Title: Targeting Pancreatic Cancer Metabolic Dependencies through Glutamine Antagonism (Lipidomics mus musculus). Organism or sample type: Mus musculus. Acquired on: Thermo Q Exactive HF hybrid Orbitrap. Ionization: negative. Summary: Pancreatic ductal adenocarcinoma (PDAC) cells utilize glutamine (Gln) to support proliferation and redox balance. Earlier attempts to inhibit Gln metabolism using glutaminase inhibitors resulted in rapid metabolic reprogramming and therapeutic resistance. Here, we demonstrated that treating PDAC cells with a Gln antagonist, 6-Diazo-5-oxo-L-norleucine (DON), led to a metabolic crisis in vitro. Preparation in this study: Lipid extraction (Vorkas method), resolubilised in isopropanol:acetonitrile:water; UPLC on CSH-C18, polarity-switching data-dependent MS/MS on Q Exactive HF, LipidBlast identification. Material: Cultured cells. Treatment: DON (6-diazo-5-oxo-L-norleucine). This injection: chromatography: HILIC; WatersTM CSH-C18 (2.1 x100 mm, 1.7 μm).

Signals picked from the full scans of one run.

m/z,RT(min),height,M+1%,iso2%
670.574,15.54,8.1e3,-,-
413.270,15.54,7.0e3,-,-
382.169,15.54,7.0e3,-,-
896.655,15.54,6.6e3,-,-
736.610,15.56,6.8e4,44,-
885.707,15.56,6.2e4,52,-
782.607,15.56,5.9e4,-,-
373.010,15.56,3.4e4,-,-
744.592,15.56,3.2e4,35,-
789.477,15.56,2.6e4,66,-
726.523,15.56,2.2e4,-,-
448.996,15.56,1.9e4,-,-
641.536,15.56,1.6e4,-,-
779.595,15.56,1.4e4,-,-
569.229,15.56,1.4e4,-,-
523.256,15.56,1.1e4,-,-
505.229,15.56,6.0e3,-,-
858.660,15.60,4.8e4,52,-
650.573,15.60,2.7e4,-,-
653.549,15.60,2.7e4,-,-
694.599,15.60,1.8e4,-,-
725.594,15.60,1.5e4,-,-
434.981,15.60,1.4e4,-,-
469.029,15.60,8.6e3,-,-
392.177,15.60,6.8e3,-,-
778.566,15.62,6.0e4,58,-
941.694,15.62,4.3e4,48,-
663.557,15.62,2.5e4,-,-
710.593,15.62,2.3e4,66,-
927.679,15.62,2.0e4,-,-
885.680,15.62,1.1e4,-,-
770.608,15.62,1.1e4,-,-
711.557,15.64,2.1e4,-,-
366.993,15.64,2.1e4,-,-
808.604,15.66,1.2e4,-,-
601.525,15.66,8.2e3,-,-
610.561,15.66,6.9e3,-,-
493.365,15.66,6.1e3,-,-
873.678,15.68,4.7e4,51,-
942.677,15.68,3.6e4,52,-
863.650,15.68,3.4e4,35,-
837.635,15.68,2.4e4,-,-
928.663,15.68,1.7e4,66,-
625.541,15.68,1.7e4,-,-
902.647,15.68,1.1e4,-,-
687.557,15.68,1.0e4,-,-
701.594,15.68,9.0e3,-,-
412.216,15.68,7.2e3,-,-
627.551,15.70,4.1e4,-,-
693.568,15.70,2.9e4,-,-
912.706,15.70,2.7e4,-,-
836.632,15.70,2.4e4,-,-
968.694,15.70,1.4e4,70,-
889.665,15.70,1.2e4,-,-
945.654,15.70,9.1e3,-,-
651.557,15.70,8.9e3,-,-
1414.336,15.72,2.7e4,-,-
658.569,15.72,2.1e4,61,-
937.704,15.72,1.1e4,-,-
398.987,15.72,6.8e3,-,-
630.560,15.75,4.9e4,-,-
700.602,15.75,3.6e4,-,-
713.573,15.75,2.5e4,-,-
424.952,15.75,5.9e3,-,-
782.607,15.77,5.9e4,48,-
423.421,15.77,5.8e4,31,-
724.647,15.77,4.3e4,-,-
637.589,15.77,3.7e4,36,-
684.586,15.77,3.1e4,69,-
806.597,15.77,2.5e4,50,-
628.565,15.77,2.1e4,-,-
646.614,15.77,2.0e4,-,-
838.594,15.77,1.7e4,55,-
629.556,15.77,1.6e4,-,-
841.570,15.77,1.2e4,-,-
702.597,15.77,1.1e4,-,-
600.532,15.77,1.0e4,-,-
757.631,15.77,9.1e3,-,-
675.557,15.77,7.7e3,-,-
416.953,15.77,5.8e3,-,-
832.644,15.79,6.0e4,52,-
859.663,15.79,5.6e4,-,-
689.573,15.79,5.3e4,56,-
670.571,15.79,4.6e4,52,-
888.715,15.79,2.9e4,-,-
632.599,15.79,2.5e4,44,-
716.631,15.79,2.4e4,-,-
792.582,15.79,2.1e4,67,-
808.624,15.79,8.9e3,-,-
430.969,15.79,6.8e3,-,-
675.615,15.79,6.8e3,-,-
663.557,15.81,4.2e4,55,-
731.584,15.81,2.6e4,72,-
862.710,15.81,1.7e4,-,-
649.541,15.81,8.8e3,-,-
929.597,15.81,7.5e3,-,-
383.983,15.81,6.6e3,-,-
708.542,15.83,6.7e4,-,-
681.523,15.83,5.8e4,-,-
928.702,15.83,5.0e4,67,19
